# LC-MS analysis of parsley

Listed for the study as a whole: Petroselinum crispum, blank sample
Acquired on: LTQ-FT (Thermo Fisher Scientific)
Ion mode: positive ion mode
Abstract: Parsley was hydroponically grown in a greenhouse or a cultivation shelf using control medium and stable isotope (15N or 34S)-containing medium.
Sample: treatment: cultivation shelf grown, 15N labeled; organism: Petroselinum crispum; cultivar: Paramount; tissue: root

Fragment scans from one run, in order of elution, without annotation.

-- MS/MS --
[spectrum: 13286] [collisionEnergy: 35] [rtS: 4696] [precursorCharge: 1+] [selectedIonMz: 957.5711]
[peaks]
[479.2037, 999]
[337.3138, 776]
[478.1800, 503]
[938.2822, 45]

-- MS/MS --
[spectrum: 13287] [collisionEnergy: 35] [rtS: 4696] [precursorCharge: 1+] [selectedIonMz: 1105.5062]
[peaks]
[1061.1582, 999]
[913.3364, 626]
[476.9025, 464]
[533.6216, 446]
[975.6250, 412]
[976.5735, 358]
[749.9615, 288]
[600.3115, 274]
[701.0305, 271]
[457.2208, 237]
[874.6649, 234]
[1068.6740, 129]

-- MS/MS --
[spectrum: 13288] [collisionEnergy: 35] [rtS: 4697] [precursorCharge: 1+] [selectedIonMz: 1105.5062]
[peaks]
[1087.8567, 999]
[923.5691, 706]
[1073.6489, 616]
[944.4546, 538]
[565.4521, 397]
[778.5701, 349]
[1078.7178, 338]
[381.3855, 336]
[1045.2832, 335]
[877.5229, 325]
[919.2782, 320]
[543.4708, 309]
[1061.9089, 283]
[1092.6902, 233]

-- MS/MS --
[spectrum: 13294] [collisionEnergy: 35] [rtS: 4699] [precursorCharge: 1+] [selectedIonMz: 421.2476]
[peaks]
[403.2235, 999]
[385.3045, 354]
[241.0291, 141]
[259.2738, 75]
[375.4038, 58]
[145.0205, 52]

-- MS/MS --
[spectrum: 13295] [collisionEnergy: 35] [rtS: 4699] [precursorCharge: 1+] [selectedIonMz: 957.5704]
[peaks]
[337.3348, 999]
[479.2907, 988]
[478.2479, 559]
[939.6599, 90]
[808.6155, 43]
[894.4361, 42]

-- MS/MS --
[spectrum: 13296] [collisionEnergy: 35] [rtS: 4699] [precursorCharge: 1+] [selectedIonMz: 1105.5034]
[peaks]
[1059.8452, 999]
[958.7739, 320]
[539.1573, 290]
[1026.3286, 281]
[815.9247, 201]
[1061.2474, 181]
[867.7905, 171]
[1051.2435, 111]
[925.9437, 71]
[1091.1348, 71]

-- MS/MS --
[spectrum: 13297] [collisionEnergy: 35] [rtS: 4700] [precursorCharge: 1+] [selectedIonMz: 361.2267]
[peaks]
[343.3088, 999]
[344.2732, 293]
[315.3008, 129]
[333.3362, 117]
[325.3040, 110]
[277.1942, 74]
[301.3401, 45]

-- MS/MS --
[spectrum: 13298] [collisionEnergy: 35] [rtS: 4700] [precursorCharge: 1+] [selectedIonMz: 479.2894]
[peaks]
[338.3740, 999]
[339.3611, 266]
[337.3365, 196]
[462.2736, 60]

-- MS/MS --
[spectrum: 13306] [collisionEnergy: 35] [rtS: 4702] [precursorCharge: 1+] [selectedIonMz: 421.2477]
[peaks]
[403.2581, 999]
[385.3000, 368]
[241.0907, 125]
[375.3204, 70]
[259.2606, 62]
[145.0988, 62]

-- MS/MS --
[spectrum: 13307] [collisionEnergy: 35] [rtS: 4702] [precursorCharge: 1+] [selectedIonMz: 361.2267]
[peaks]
[343.3001, 999]
[344.2788, 255]
[315.2992, 119]
[333.2885, 109]
[325.2812, 96]
[277.2034, 85]
[301.2610, 46]

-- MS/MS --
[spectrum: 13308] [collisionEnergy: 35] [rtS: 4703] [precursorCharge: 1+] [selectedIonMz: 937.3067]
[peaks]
[798.1616, 999]
[875.4362, 864]
[919.5118, 836]
[864.7325, 816]
[874.4229, 666]
[918.5488, 599]
[911.5549, 515]
[687.4844, 513]
[900.7114, 496]
[866.2363, 354]
[856.9589, 333]
[596.3712, 326]
[905.3996, 317]
[862.7272, 296]

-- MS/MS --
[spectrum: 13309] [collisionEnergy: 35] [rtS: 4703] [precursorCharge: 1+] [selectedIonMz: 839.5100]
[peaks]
[807.7271, 999]
[630.7438, 480]
[821.4914, 424]
[765.6644, 305]
[779.4592, 251]
[571.2977, 238]
[343.2744, 229]
[709.6785, 196]
[529.3317, 189]
[741.6474, 181]
[683.7104, 171]
[769.8474, 151]
[511.4290, 137]
[784.3776, 137]

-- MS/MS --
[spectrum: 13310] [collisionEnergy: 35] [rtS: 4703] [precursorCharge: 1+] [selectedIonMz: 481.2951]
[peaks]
[338.3574, 999]
[337.3452, 184]
[462.3046, 54]
[463.3290, 40]

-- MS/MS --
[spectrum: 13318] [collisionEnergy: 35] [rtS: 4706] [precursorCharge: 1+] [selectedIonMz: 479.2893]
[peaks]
[337.3238, 999]

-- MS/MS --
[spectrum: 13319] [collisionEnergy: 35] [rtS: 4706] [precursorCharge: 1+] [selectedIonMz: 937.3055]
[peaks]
[806.5283, 999]
[770.5481, 958]
[798.1713, 745]
[901.8948, 735]
[914.6130, 730]
[817.1920, 632]
[609.6356, 594]
[651.3510, 549]
[904.1957, 496]
[919.2761, 465]
[918.3709, 462]
[490.1663, 446]
[747.2618, 444]
[799.3010, 444]

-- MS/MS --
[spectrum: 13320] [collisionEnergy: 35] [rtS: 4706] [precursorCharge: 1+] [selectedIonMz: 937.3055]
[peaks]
[661.2142, 999]
[771.0142, 793]
[633.3376, 759]
[799.5002, 428]
[919.2527, 425]
[798.8832, 379]
[781.2995, 301]
[753.1672, 183]
[800.3394, 122]
[891.3633, 119]
[875.6846, 104]
[755.1834, 100]
[678.8803, 100]
[679.5469, 98]

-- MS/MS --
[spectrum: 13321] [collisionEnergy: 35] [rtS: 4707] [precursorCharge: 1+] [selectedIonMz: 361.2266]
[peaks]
[343.2890, 999]
[344.2851, 264]
[315.2741, 136]
[333.3029, 109]
[325.2796, 96]
[277.1925, 79]
[301.2393, 50]
[316.3552, 41]
[297.3009, 41]

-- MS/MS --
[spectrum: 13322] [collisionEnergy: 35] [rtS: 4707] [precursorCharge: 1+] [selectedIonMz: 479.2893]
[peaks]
[338.3586, 999]
[339.3717, 368]
[462.3338, 59]

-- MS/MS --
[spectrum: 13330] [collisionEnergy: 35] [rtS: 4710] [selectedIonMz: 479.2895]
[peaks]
[337.3266, 999]
[461.2664, 40]

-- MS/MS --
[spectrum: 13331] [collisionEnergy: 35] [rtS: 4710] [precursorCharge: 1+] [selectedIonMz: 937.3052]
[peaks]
[806.2585, 999]
[918.6092, 859]
[789.6512, 726]
[798.6237, 671]
[799.6204, 635]
[816.3417, 581]
[875.7129, 569]
[877.7101, 507]
[386.3091, 480]
[807.3306, 393]
[437.3242, 392]
[679.1277, 381]
[863.4355, 374]
[701.3638, 367]

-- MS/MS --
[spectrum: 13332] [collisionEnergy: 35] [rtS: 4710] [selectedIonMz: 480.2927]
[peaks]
[337.3591, 999]
[338.3391, 404]
[461.3029, 48]

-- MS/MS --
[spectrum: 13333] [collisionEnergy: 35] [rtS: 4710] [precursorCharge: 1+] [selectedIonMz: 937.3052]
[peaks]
[771.1093, 999]
[799.0849, 902]
[661.2015, 808]
[633.3068, 652]
[753.2448, 326]
[781.3235, 214]
[919.4254, 208]
[770.3854, 152]
[679.0953, 136]
[901.4698, 125]
[817.4059, 95]
[800.2202, 80]
[645.3515, 71]
[615.2330, 71]

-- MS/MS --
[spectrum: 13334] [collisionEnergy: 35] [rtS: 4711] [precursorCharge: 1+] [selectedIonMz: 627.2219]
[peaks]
[351.1647, 999]
[489.1281, 379]
[609.4695, 218]
[365.2493, 153]
[506.1182, 98]
[608.4787, 98]
[309.2569, 63]
[368.0848, 60]
[386.1020, 53]
[488.2980, 52]
[299.0886, 51]
[591.2147, 50]
[463.4186, 42]
[507.1287, 42]

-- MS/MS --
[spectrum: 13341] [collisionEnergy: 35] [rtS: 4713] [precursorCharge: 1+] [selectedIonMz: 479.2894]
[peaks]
[337.3400, 999]
[461.3371, 44]

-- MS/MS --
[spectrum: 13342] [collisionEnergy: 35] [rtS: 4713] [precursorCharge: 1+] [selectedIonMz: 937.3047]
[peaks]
[661.1647, 999]
[771.0301, 995]
[799.3494, 786]
[781.2481, 704]
[633.2371, 655]
[798.7112, 619]
[919.2358, 461]
[753.4080, 401]
[883.2988, 126]
[678.2910, 107]
[905.6423, 104]
[679.1511, 100]
[807.4897, 97]
[901.3615, 95]

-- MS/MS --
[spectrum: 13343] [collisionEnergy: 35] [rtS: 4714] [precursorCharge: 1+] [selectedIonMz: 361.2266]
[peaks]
[343.2724, 999]
[315.2868, 133]
[325.2939, 111]
[333.3834, 97]
[277.1639, 74]

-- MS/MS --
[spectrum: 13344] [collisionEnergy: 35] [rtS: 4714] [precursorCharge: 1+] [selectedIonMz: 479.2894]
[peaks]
[337.3599, 999]
[338.3665, 438]
[461.2827, 53]

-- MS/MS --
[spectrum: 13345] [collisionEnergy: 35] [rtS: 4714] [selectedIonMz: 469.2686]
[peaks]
[405.2884, 999]
[437.2287, 979]
[387.2667, 61]
[419.3085, 56]

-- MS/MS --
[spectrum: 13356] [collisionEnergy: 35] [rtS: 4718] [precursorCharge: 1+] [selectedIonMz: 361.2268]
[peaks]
[343.2296, 999]
[325.2594, 129]
[315.3444, 115]
[277.2591, 63]
[301.2319, 45]

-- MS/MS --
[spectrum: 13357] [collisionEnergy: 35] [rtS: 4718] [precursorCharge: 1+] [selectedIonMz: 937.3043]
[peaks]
[787.5491, 999]
[769.5636, 610]
[786.7080, 344]
[921.2991, 279]
[800.2369, 230]
[768.6860, 208]
[920.1738, 189]
[662.3364, 147]
[809.7009, 142]
[771.9005, 99]
[892.1223, 93]
[801.7331, 82]
[907.3185, 74]
[895.6054, 73]

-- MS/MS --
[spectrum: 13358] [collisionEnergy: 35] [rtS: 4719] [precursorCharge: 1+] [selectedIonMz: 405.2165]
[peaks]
[387.2563, 999]
[377.3279, 356]
[253.1210, 193]
[359.2963, 117]
[369.2478, 101]
[275.1882, 93]
[341.2431, 69]
[263.1850, 54]
[349.3981, 49]
[293.2527, 46]

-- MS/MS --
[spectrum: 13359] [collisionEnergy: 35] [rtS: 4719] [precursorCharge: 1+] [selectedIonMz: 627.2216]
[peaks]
[351.1595, 999]
[609.2651, 492]
[488.5985, 377]
[608.4645, 280]
[489.3593, 268]
[551.2856, 163]
[497.4810, 160]
[595.2066, 138]
[299.1731, 118]
[506.5976, 102]
[581.0311, 100]
[591.5099, 93]
[495.5735, 93]
[413.4019, 91]

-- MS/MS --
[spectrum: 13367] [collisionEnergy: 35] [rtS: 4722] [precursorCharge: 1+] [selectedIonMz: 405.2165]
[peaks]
[387.2441, 999]
[377.2747, 383]
[253.2083, 191]
[359.3213, 115]
[369.2900, 104]
[275.2843, 94]
[349.3525, 68]
[341.1933, 56]
[263.1510, 51]
[293.1418, 43]

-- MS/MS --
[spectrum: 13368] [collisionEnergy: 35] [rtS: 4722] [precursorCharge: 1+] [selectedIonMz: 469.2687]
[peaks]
[405.2834, 999]
[437.2784, 983]
[387.2797, 64]
[419.4013, 50]
[451.4310, 44]

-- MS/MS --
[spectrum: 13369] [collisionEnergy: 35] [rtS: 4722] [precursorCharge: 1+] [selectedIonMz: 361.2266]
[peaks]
[343.2534, 999]
[315.2943, 126]
[333.3236, 104]
[325.3020, 102]
[277.1961, 81]
[301.2421, 49]
[283.2832, 45]

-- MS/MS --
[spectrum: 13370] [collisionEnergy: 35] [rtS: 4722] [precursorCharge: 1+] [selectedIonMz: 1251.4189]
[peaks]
[1084.5820, 999]
[929.5842, 774]
[1087.9402, 378]
[1136.8740, 336]
[826.7876, 323]
[1112.6074, 299]
[946.3781, 206]
[960.5958, 181]
[844.5350, 142]

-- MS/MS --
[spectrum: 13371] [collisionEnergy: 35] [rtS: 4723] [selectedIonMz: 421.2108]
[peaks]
[403.2966, 999]
[273.2125, 355]
[385.2503, 266]
[375.3177, 212]
[402.4870, 199]
[291.2220, 178]
[227.1894, 127]
[357.3660, 75]
[295.2010, 75]
[393.3385, 75]
[269.1893, 68]
[251.0114, 59]
[275.2318, 54]
[223.1428, 54]

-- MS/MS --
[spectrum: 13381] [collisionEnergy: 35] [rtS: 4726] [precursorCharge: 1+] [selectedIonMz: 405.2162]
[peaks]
[387.2951, 999]
[377.2547, 371]
[253.0583, 195]
[359.3102, 108]
[369.2592, 103]
[275.2138, 83]
[349.3562, 81]
[341.2632, 50]
[293.1994, 49]
[263.2099, 47]

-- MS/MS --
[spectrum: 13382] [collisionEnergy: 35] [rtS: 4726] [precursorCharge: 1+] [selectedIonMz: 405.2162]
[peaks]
[387.2676, 999]
[388.3193, 407]
[377.3154, 340]
[253.1426, 206]
[378.3759, 132]
[275.2486, 86]
[359.2863, 81]
[369.2893, 72]
[349.3207, 53]
[293.1773, 51]
[263.1483, 47]

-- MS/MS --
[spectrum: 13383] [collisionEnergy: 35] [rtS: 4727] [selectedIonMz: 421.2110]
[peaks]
[403.2910, 999]
[273.1420, 418]
[385.3946, 256]
[375.3228, 219]
[291.2507, 187]
[227.1264, 114]
[402.3108, 103]
[223.0530, 76]
[393.2998, 71]
[309.3119, 70]
[275.1962, 67]
[269.1500, 63]
[209.0204, 61]
[251.1124, 61]

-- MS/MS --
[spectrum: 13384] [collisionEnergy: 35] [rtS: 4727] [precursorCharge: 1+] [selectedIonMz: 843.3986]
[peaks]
[713.3431, 999]
[767.6209, 246]
[565.3581, 244]
[371.2563, 201]
[695.4297, 187]
[712.3351, 144]
[825.5115, 121]
[591.2739, 111]
[501.4394, 103]
[766.9533, 91]
[413.2352, 87]
[609.4015, 76]
[397.4650, 59]
[387.1810, 50]

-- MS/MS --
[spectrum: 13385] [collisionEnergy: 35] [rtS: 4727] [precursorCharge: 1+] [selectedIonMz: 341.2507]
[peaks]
[323.2559, 999]
[313.2353, 61]

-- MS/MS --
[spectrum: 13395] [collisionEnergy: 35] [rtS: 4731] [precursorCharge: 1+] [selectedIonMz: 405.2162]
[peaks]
[387.2776, 999]
[377.3226, 319]
[388.2973, 262]
[253.1428, 181]
[359.3008, 86]
[378.3040, 83]
[369.3034, 76]
[275.2610, 73]
[349.3398, 54]
[293.1852, 46]

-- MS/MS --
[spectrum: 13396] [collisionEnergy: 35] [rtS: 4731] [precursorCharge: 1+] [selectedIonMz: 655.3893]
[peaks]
[637.4576, 999]
[623.5261, 777]
[636.4583, 667]
[619.1658, 421]
[611.4780, 380]
[483.3955, 335]
[622.3710, 245]
[594.6221, 220]
[579.3834, 216]
[443.3146, 215]
[508.4226, 204]
[427.7631, 199]
[366.3679, 193]
[551.8162, 179]

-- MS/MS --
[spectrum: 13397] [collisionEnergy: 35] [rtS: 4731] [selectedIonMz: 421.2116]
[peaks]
[403.2887, 999]
[273.2306, 418]
[385.2702, 273]
[375.2563, 232]
[291.2942, 161]
[227.1305, 134]
[402.2719, 98]
[223.0216, 85]
[393.3140, 84]
[251.0761, 75]
[357.2761, 74]
[138.9269, 63]
[191.1450, 61]
[309.2354, 61]

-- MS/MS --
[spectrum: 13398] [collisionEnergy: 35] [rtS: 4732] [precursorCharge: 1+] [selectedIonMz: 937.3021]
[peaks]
[919.4308, 999]
[735.2968, 453]
[806.2568, 438]
[918.5694, 423]
[901.5823, 323]
[900.4041, 264]
[534.3937, 258]
[807.6395, 249]
[806.8582, 246]
[853.1349, 240]
[557.2597, 231]
[385.4504, 230]
[895.4738, 227]
[890.5720, 208]

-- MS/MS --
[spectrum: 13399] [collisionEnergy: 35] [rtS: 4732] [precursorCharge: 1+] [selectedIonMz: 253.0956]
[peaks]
[235.0414, 999]
[123.0307, 556]
[207.1525, 278]
[141.0214, 216]
[131.0940, 212]
[151.0123, 49]
[225.1505, 44]

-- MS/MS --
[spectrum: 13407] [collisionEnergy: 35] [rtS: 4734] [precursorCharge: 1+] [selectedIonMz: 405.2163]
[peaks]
[387.3174, 999]
[377.3432, 344]
[388.2974, 326]
[253.1434, 184]
[378.3686, 125]
[359.3196, 89]
[275.2681, 79]
[369.3078, 76]
[349.3695, 56]
[293.1837, 45]
[263.1310, 41]

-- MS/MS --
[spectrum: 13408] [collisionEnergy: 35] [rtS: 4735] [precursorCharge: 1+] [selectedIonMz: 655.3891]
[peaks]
[636.5948, 999]
[637.5543, 515]
[622.8157, 377]
[611.3392, 357]
[566.6595, 133]
[598.8995, 122]
[431.4385, 107]
[411.4062, 103]
[428.2545, 101]
[440.2625, 92]
[627.4263, 86]
[429.3167, 86]
[427.2386, 86]
[641.1092, 85]

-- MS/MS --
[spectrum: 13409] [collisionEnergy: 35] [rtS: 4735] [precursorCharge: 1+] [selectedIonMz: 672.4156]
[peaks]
[654.6350, 999]
[653.5137, 416]
[607.6736, 262]
[594.4589, 246]
[655.8810, 239]
[221.0269, 222]
[411.3130, 211]
[575.6166, 202]
[429.6509, 180]
[663.7154, 166]
[614.3206, 156]
[433.4709, 151]
[626.3041, 146]
[587.0654, 134]

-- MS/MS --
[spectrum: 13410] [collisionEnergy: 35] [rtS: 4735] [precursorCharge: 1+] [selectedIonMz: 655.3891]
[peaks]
[637.5969, 999]
[623.5158, 946]
[638.6100, 917]
[639.3281, 372]
[613.4056, 337]
[453.7547, 271]
[628.1846, 266]
[430.1541, 261]
[611.4251, 227]
[501.1707, 227]
[443.4045, 218]
[597.6463, 192]
[624.4054, 191]
[441.4664, 190]

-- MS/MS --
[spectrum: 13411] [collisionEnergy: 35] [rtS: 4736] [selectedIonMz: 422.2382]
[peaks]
[403.2852, 999]
[404.3362, 538]
[273.1685, 467]
[291.1964, 295]
[385.2528, 268]
[375.2660, 212]
[227.0775, 152]
[386.3029, 147]
[274.2174, 144]
[309.2732, 107]
[251.0721, 103]
[376.3508, 101]
[393.3387, 98]
[223.0578, 96]

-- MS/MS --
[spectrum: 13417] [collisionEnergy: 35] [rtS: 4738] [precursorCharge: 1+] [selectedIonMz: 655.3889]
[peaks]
[636.7838, 999]
[637.5860, 899]
[622.5186, 452]
[618.8196, 438]
[623.4547, 318]
[611.1282, 269]
[427.1501, 227]
[506.4222, 208]
[407.1071, 206]
[558.7288, 205]
[604.5447, 184]
[471.2809, 181]
[551.5869, 174]
[575.5385, 172]

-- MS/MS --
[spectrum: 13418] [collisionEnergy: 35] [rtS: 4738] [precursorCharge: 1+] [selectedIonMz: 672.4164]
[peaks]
[653.7607, 999]
[654.7086, 859]
[411.2405, 454]
[542.3013, 425]
[412.8412, 383]
[447.2571, 380]
[591.8648, 368]
[636.3920, 346]
[477.3217, 302]
[655.5601, 291]
[551.1501, 261]
[267.1641, 238]
[459.4878, 222]
[538.1260, 217]

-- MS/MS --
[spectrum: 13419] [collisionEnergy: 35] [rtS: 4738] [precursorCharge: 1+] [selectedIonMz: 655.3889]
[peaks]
[637.6801, 999]
[638.6447, 412]
[623.5012, 303]
[411.4667, 217]
[612.6817, 209]
[412.3625, 179]
[639.4382, 163]
[640.9540, 153]
[480.8602, 148]
[624.7077, 139]
[539.6058, 138]
[597.2808, 124]
[567.7636, 119]
[415.4576, 118]

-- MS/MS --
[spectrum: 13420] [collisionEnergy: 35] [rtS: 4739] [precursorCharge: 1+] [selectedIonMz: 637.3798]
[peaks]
[313.3240, 999]
[457.3983, 629]
[439.2197, 114]
[619.5498, 111]
[475.1496, 88]
[429.3907, 75]
[605.5617, 59]

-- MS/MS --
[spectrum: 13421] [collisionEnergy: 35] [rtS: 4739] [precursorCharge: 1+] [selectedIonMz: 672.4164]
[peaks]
[655.5855, 999]
[654.8025, 449]
[637.2346, 275]
[602.2767, 268]
[645.7559, 207]
[629.3693, 204]
[472.0823, 196]
[543.2617, 189]
[532.8801, 185]
[503.2925, 171]
[501.4095, 170]
[607.4055, 168]
[411.2417, 160]
[481.0683, 146]

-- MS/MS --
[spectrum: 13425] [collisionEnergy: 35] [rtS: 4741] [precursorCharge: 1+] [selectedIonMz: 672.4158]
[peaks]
[654.6870, 999]
[653.7112, 647]
[662.9630, 560]
[625.9868, 501]
[645.5892, 366]
[628.6334, 358]
[655.4005, 286]
[551.3721, 281]
[587.1973, 277]
[598.7702, 274]
[656.4254, 274]
[459.1422, 261]
[576.5822, 231]
[647.0132, 228]

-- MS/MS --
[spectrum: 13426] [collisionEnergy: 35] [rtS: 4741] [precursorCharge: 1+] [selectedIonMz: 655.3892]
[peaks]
[637.3999, 999]
[411.2737, 384]
[638.6218, 331]
[639.5706, 270]
[611.6136, 213]
[647.4040, 196]
[595.4197, 173]
[632.9352, 166]
[582.7402, 160]
[395.3516, 157]
[311.3721, 135]
[487.4793, 130]
[483.3829, 122]
[497.3544, 118]

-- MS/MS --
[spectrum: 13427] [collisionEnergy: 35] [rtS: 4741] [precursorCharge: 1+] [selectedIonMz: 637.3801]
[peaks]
[313.3430, 999]
[457.4584, 631]
[439.1879, 159]
[475.2893, 121]
[619.5952, 95]
[429.2568, 63]
[618.5940, 47]

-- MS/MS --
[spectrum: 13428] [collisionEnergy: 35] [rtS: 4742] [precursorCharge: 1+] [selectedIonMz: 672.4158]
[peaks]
[655.6096, 999]
[654.9731, 686]
[656.9671, 491]
[617.2568, 360]
[459.1826, 328]
[475.4430, 318]
[491.3937, 299]
[443.4554, 287]
[592.5110, 252]
[642.8877, 247]
[539.6382, 240]
[641.2572, 219]
[613.6497, 202]
[619.5779, 201]

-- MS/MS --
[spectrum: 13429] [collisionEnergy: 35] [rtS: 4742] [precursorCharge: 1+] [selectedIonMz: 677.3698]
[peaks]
[515.4531, 999]
[365.1961, 63]
[516.4905, 46]

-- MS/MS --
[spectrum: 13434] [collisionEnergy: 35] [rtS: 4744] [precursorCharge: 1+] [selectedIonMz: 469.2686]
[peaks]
[405.3403, 999]
[437.2367, 981]
[387.2652, 105]
[419.2890, 71]
[451.4009, 51]

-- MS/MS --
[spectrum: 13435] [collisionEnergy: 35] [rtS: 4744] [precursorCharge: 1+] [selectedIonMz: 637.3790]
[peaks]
[457.3559, 999]
[475.4078, 188]
[439.3344, 183]
[619.4484, 143]
[429.4390, 61]
[341.3068, 59]
[618.5770, 56]
[605.5955, 42]

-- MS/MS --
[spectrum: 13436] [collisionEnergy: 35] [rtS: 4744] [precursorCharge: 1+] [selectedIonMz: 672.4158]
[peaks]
[655.4638, 999]
[664.0432, 299]
[544.0190, 285]
[656.2601, 279]
[509.3109, 272]
[425.3667, 249]
[456.0964, 230]
[597.6528, 217]
[654.5753, 207]
[526.6627, 206]
[573.5285, 179]
[297.1457, 167]
[637.8217, 166]
[421.3255, 155]

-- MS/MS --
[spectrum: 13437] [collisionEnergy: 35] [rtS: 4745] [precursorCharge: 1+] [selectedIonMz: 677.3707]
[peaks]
[515.4589, 999]
[365.3303, 51]
[516.5596, 41]

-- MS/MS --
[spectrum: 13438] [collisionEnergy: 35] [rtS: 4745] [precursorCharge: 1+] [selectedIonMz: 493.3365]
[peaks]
[251.1513, 999]
[475.2659, 468]
[205.0707, 247]
[337.3079, 193]
[461.4362, 146]
[457.3908, 137]
[433.5074, 134]
[375.1647, 126]
[452.3806, 111]
[447.3930, 109]
[419.2069, 89]
[379.1861, 77]
[359.1591, 69]
[350.7711, 68]

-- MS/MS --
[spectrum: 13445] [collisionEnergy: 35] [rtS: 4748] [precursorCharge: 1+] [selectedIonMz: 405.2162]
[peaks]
[387.2218, 999]
[377.3148, 321]
[253.1580, 189]
[359.3316, 108]
[369.1867, 106]
[275.2861, 83]
[349.2919, 59]
[341.2518, 56]
[293.1880, 47]
[263.1542, 41]

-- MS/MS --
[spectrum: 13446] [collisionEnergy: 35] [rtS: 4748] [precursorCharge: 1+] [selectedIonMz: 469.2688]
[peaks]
[405.2652, 999]
[437.3166, 919]
[387.3445, 125]
[419.3527, 77]
[451.4099, 48]

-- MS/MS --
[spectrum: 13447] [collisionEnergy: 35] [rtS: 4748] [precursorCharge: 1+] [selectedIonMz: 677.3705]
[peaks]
[515.4351, 999]
[365.2614, 64]
[516.4488, 55]

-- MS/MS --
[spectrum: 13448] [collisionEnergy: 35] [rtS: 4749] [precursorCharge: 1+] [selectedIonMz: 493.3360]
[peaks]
[251.1194, 999]
[475.4776, 305]
[205.0631, 267]
[419.2545, 203]
[449.2844, 176]
[435.2694, 128]
[337.3684, 110]
[457.2314, 109]
[347.0525, 83]
[147.0001, 81]
[447.4065, 79]
[361.2866, 76]
[331.4130, 58]
[351.2239, 57]

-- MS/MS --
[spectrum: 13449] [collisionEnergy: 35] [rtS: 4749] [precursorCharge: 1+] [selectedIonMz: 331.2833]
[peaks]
[313.2510, 999]

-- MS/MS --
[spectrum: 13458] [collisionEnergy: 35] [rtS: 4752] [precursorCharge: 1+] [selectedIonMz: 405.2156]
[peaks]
[387.2900, 999]
[377.2766, 357]
[253.0779, 199]
[359.2006, 130]
[369.3862, 93]
[275.2329, 91]
[349.3993, 78]
[341.1805, 70]
[386.4342, 59]
[293.2267, 49]
[263.1816, 49]
[235.2047, 42]

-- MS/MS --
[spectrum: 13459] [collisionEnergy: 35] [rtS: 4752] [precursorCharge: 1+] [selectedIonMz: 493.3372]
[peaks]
[251.2118, 999]
[475.3848, 435]
[205.1452, 367]
[483.9969, 194]
[457.3979, 158]
[275.2488, 131]
[433.2708, 119]
[447.4950, 96]
[451.2895, 89]
[461.8216, 82]
[449.1141, 80]
[321.2368, 73]
[460.7863, 72]
[307.2123, 62]

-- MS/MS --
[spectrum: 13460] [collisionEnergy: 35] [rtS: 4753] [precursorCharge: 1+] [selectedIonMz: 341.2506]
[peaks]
[323.2708, 999]
[135.1003, 41]

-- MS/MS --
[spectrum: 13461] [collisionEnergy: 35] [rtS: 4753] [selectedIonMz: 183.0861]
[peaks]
[164.9746, 999]
[146.9686, 591]
[129.0397, 99]
[141.9396, 65]

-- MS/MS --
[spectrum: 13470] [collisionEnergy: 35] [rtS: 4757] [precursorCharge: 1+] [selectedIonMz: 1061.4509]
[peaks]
[1043.5405, 999]
[1042.5762, 576]
[621.4684, 219]
[1025.5773, 211]
[751.4554, 203]
[913.5381, 199]
[769.5388, 181]
[895.5392, 136]
[1024.5820, 135]
[768.3872, 128]
[931.5325, 116]
[603.4359, 110]
[620.3698, 94]
[405.3588, 87]

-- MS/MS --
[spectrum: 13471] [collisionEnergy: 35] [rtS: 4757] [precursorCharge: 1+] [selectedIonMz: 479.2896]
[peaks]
[337.3213, 999]
[461.2464, 890]
[417.3656, 73]
[451.4706, 66]
[333.3821, 44]

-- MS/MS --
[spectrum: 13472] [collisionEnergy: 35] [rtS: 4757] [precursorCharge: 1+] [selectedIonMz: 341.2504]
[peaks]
[323.2885, 999]
[247.3018, 52]
[135.0483, 42]

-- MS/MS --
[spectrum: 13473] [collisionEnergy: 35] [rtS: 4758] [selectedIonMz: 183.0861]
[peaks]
[164.9949, 999]
[146.9930, 587]
[129.0421, 110]
[141.9691, 79]

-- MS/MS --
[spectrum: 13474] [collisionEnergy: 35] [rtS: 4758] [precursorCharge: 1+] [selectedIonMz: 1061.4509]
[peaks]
[1043.5195, 999]
[769.3637, 262]
[751.3572, 217]
[913.4408, 210]
[621.3641, 170]
[1025.4977, 162]
[1044.5181, 143]
[603.2828, 139]
[895.5081, 112]
[931.4617, 94]
[347.2687, 79]
[999.7347, 76]
[405.2889, 72]
[639.2491, 60]

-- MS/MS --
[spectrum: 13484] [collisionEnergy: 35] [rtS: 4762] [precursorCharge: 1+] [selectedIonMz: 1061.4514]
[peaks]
[1043.5900, 999]
[1042.5466, 557]
[769.3505, 251]
[768.3054, 202]
[913.5479, 186]
[1025.4868, 168]
[751.5292, 166]
[621.4727, 162]
[603.3860, 132]
[895.6356, 132]
[912.6772, 124]
[1024.5569, 119]
[620.3564, 107]
[750.4734, 97]

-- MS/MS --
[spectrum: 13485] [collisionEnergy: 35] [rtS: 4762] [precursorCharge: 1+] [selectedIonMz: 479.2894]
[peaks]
[461.3242, 999]
[417.2736, 62]

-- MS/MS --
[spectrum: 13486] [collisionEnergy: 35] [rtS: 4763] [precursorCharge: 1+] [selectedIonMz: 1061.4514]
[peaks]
[1043.5106, 999]
[769.3386, 322]
[913.4246, 236]
[751.3984, 208]
[621.3306, 196]
[603.3428, 169]
[1044.5823, 168]
[1025.5139, 153]
[931.3583, 114]
[895.4784, 109]
[405.3315, 89]
[347.2944, 75]
[639.2928, 74]
[475.3640, 73]

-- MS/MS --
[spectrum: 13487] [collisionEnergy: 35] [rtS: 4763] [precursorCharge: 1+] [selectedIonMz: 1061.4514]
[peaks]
[1044.5317, 999]
[770.3998, 184]
[1026.4697, 165]
[914.5540, 147]
[752.4158, 129]
[932.3562, 103]
[622.4191, 90]
[621.4015, 85]
[896.5074, 81]
[769.4192, 81]
[1045.6575, 64]
[604.3948, 63]
[751.4005, 62]
[405.2364, 62]

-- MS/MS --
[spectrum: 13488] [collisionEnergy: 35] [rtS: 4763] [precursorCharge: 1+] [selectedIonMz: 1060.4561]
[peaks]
[1042.5875, 999]
[1041.6423, 431]
[768.3906, 276]
[620.3950, 228]
[750.5300, 221]
[1024.7048, 211]
[912.5773, 206]
[894.5398, 137]
[405.4039, 131]
[602.4889, 104]
[638.3964, 87]
[998.4961, 84]
[749.5016, 84]
[930.4030, 79]

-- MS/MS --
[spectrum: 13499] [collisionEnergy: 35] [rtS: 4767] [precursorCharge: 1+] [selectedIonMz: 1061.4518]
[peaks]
[1043.4996, 999]
[1042.5582, 579]
[769.3223, 231]
[913.5365, 231]
[751.5071, 189]
[621.3862, 188]
[1025.4885, 165]
[603.2568, 153]
[768.3783, 143]
[931.3987, 130]
[750.5223, 129]
[895.5222, 118]
[405.3133, 108]
[912.5548, 104]

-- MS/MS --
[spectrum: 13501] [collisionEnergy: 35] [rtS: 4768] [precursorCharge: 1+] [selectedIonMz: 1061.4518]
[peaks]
[1043.5190, 999]
[769.3844, 272]
[751.3760, 204]
[913.4745, 195]
[621.3651, 191]
[1025.5813, 183]
[603.3949, 145]
[931.4493, 128]
[895.5814, 102]
[405.3398, 99]
[1044.5781, 83]
[639.2311, 80]
[999.6963, 75]
[347.2554, 74]

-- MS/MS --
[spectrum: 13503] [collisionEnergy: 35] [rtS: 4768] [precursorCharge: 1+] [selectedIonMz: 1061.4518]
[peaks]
[1044.5427, 999]
[770.3844, 226]
[1026.4373, 207]
[914.5134, 194]
[752.4509, 150]
[932.5538, 114]
[622.4306, 114]
[769.4333, 103]
[604.3923, 87]
[896.6000, 82]
[1000.5918, 80]
[751.5377, 79]
[621.4055, 71]
[1045.5824, 68]

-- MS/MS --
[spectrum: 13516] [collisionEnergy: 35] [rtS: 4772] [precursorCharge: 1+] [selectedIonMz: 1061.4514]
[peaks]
[1044.4640, 999]
[1026.5742, 197]
[770.3973, 176]
[914.5901, 154]
[752.4101, 129]
[621.3124, 109]
[1045.6288, 104]
[622.3925, 101]
[769.4849, 88]
[896.4863, 86]
[604.3916, 79]
[932.4690, 76]
[751.5952, 70]
[603.4258, 67]

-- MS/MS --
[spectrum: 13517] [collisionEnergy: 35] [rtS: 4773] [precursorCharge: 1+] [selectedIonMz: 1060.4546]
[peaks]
[1042.6492, 999]
[1041.7045, 492]
[768.4268, 315]
[750.3789, 270]
[1024.6599, 202]
[912.5299, 188]
[620.4218, 162]
[602.3622, 152]
[894.5862, 140]
[998.6190, 109]
[405.3521, 104]
[930.4500, 96]
[767.4465, 89]
[911.5533, 82]
